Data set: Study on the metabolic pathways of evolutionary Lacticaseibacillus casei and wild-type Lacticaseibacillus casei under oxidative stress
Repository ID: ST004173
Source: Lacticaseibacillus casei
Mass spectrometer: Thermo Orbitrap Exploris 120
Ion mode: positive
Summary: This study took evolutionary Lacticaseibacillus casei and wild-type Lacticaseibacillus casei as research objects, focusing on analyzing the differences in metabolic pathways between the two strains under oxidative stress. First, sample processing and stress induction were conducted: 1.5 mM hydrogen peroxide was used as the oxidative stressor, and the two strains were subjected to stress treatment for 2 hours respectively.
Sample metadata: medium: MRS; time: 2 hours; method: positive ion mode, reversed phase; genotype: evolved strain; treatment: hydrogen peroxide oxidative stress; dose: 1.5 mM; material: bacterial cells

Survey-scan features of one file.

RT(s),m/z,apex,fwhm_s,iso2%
412,576.8646,1.2e7,3,-
412,579.3425,2.8e6,3,-
412,565.8736,2.0e6,3,-
412,642.4431,2.5e6,3,-
413,963.6226,5.5e6,5,21
413,543.8606,2.5e6,3,-
413,958.6671,1.1e7,5,19
413,490.8279,4.3e6,3,-
413,557.3295,3.8e6,3,-
413,493.3059,2.0e6,4,-
413,554.8516,1.3e7,3,-
413,464.3579,6.1e6,3,-
413,469.3133,6.5e6,3,19
413,620.4293,3.3e6,3,-
413,622.9067,2.7e6,3,-
413,921.6030,1.7e6,5,-
414,530.3609,1.1e7,3,-
414,556.4051,6.5e6,4,-
414,532.8386,1.2e7,3,-
414,600.8935,4.1e6,3,-
414,535.3164,3.8e6,3,-
414,521.8473,2.2e6,3,-
415,919.5960,8.9e6,5,-
415,598.4159,6.1e6,3,-
415,558.8830,4.1e6,4,-
415,508.3477,3.5e6,3,-
415,73.7173,2.3e6,53,-
415,510.8255,7.0e6,3,-
415,998.6620,4.4e6,3,-
415,513.3032,2.9e6,3,-
415,499.8344,1.7e6,2,-
416,576.4024,8.7e6,4,-
416,578.8803,6.1e6,3,-
416,872.6201,2.6e6,5,-
416,959.5913,1.1e7,3,17
416,876.5730,5.6e6,5,-
416,536.8697,4.0e6,4,-
417,534.3922,4.5e6,5,-
417,723.4862,3.8e6,38,17
417,602.4565,2.9e6,54,-
417,124.0869,9.2e6,60,-
417,618.4869,2.3e6,54,-
417,554.3895,1.1e7,3,-
417,617.5138,8.3e6,44,-
417,556.8671,8.0e6,3,-
417,537.3706,3.6e6,4,-
417,619.5278,3.1e6,72,-
417,618.4514,3.0e6,59,-
417,313.2736,2.8e6,108,-
417,656.6186,2.6e6,52,-
417,545.8763,2.2e6,3,-
417,938.6429,2.1e6,3,-
417,559.3453,2.0e6,3,-
417,78.7238,2.0e6,52,-
418,256.2632,1.9e6,4,-
418,523.8628,2.5e6,3,-
418,235.1318,2.1e6,2,-
418,532.3763,1.1e7,3,-
418,534.8542,8.8e6,3,-
418,894.6178,2.1e6,3,25
419,512.3791,3.1e6,5,-
419,514.8568,2.9e6,6,-
419,537.3321,2.5e6,3,-
419,512.8413,6.1e6,4,-
419,510.3633,5.5e6,4,-
419,89.5067,5.2e6,66,-
419,515.3192,2.1e6,4,-
419,850.5914,2.5e6,3,-
419,501.8499,2.2e6,4,-
420,669.4792,1.9e6,2,-
420,832.6863,1.9e6,30,16
420,778.5309,1.0e7,4,18
420,302.1964,6.4e6,2,-
420,246.1338,3.9e6,3,-
420,73.7173,3.3e6,22,-
420,682.6341,3.3e6,72,-
420,75.6092,2.7e6,20,-
420,431.3518,1.8e6,24,-
421,963.6228,8.2e6,3,18
421,739.4604,1.2e7,3,12
421,734.5046,6.0e6,3,13
421,695.4341,5.9e6,3,-
421,490.8279,4.8e6,3,-
422,493.3060,2.7e6,3,-
422,110.0199,7.3e6,66,-
422,690.4788,2.6e6,4,-
422,696.4373,2.4e6,4,-
422,651.4085,2.0e6,4,-
422,919.5961,1.3e7,3,18
422,88.0757,8.3e6,102,-
422,962.6984,5.8e6,4,-
422,270.2789,3.7e6,3,-
422,471.2926,2.3e6,3,-
423,493.3451,2.0e6,4,-
423,540.3891,1.9e6,4,-
423,545.3446,2.8e6,6,-
423,967.6540,2.8e6,5,26
423,144.9821,4.7e6,81,-
423,495.3217,1.9e6,4,-
424,599.5032,5.1e6,27,-
